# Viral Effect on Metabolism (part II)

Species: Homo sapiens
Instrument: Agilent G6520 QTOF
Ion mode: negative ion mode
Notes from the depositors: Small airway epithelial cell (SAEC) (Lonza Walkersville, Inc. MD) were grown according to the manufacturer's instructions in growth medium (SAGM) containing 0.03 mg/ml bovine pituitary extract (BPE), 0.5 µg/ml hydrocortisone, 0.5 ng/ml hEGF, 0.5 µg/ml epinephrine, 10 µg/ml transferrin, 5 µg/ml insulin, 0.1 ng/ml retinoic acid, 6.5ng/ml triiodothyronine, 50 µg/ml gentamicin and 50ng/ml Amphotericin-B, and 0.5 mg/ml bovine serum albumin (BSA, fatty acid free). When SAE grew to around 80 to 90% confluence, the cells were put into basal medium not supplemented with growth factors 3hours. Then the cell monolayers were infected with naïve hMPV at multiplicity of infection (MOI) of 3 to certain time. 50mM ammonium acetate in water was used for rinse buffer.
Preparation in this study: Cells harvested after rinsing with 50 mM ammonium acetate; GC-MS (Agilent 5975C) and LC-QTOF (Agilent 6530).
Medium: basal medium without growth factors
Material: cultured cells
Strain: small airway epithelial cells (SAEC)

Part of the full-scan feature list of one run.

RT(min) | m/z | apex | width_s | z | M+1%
8.10 | 307.012 | 1.7e3 | 8 | - | -
8.10 | 344.992 | 1.6e3 | 41 | - | -
8.10 | 275.221 | 1.3e3 | 10 | - | -
8.12 | 267.146 | 2.0e3 | 78 | - | -
8.12 | 183.008 | 1.2e3 | 18 | - | -
8.12 | 185.153 | 1.1e3 | 16 | - | -
8.13 | 262.072 | 2.1e3 | 8 | - | -
8.15 | 132.997 | 2.3e3 | 26 | - | -
8.15 | 289.074 | 1.7e3 | 30 | - | -
8.15 | 430.974 | 1.6e3 | 38 | - | -
8.15 | 171.104 | 1.3e3 | 10 | - | -
8.17 | 261.127 | 1.9e3 | 59 | - | -
8.17 | 125.039 | 1.5e3 | 44 | - | -
8.17 | 178.982 | 1.1e3 | 17 | - | -
8.18 | 174.957 | 1.9e3 | 188 | - | -
8.18 | 418.250 | 1.2e3 | 31 | - | -
8.18 | 419.244 | 1.1e3 | 13 | - | -
8.20 | 383.120 | 1.5e3 | 129 | - | -
8.20 | 315.252 | 1.4e3 | 103 | - | -
8.22 | 404.231 | 1.2e3 | 57 | - | -
8.23 | 221.033 | 1.7e3 | 38 | - | -
8.23 | 449.282 | 1.3e3 | 10 | - | -
8.25 | 325.183 | 2.0e3 | 28 | - | -
8.25 | 305.036 | 1.1e3 | 15 | - | -
8.27 | 265.026 | 1.3e3 | 12 | - | -
8.28 | 327.016 | 2.3e3 | 107 | - | -
8.28 | 234.048 | 1.3e3 | 36 | - | -
8.30 | 318.148 | 2.1e3 | 306 | - | -
8.30 | 397.140 | 1.5e3 | 9 | - | -
8.32 | 608.381 | 1.3e3 | 42 | - | -
8.32 | 609.361 | 1.1e3 | 54 | - | -
8.33 | 194.057 | 2.4e3 | 156 | - | -
8.33 | 341.028 | 2.3e3 | 113 | - | -
8.33 | 196.995 | 1.7e3 | 15 | - | -
8.33 | 186.975 | 1.6e3 | 179 | - | -
8.33 | 459.311 | 1.4e3 | 10 | - | -
8.33 | 178.984 | 1.3e3 | 14 | - | -
8.37 | 262.075 | 2.1e3 | 11 | - | -
8.37 | 250.038 | 1.3e3 | 16 | - | -
8.37 | 285.263 | 1.3e3 | 32 | - | -
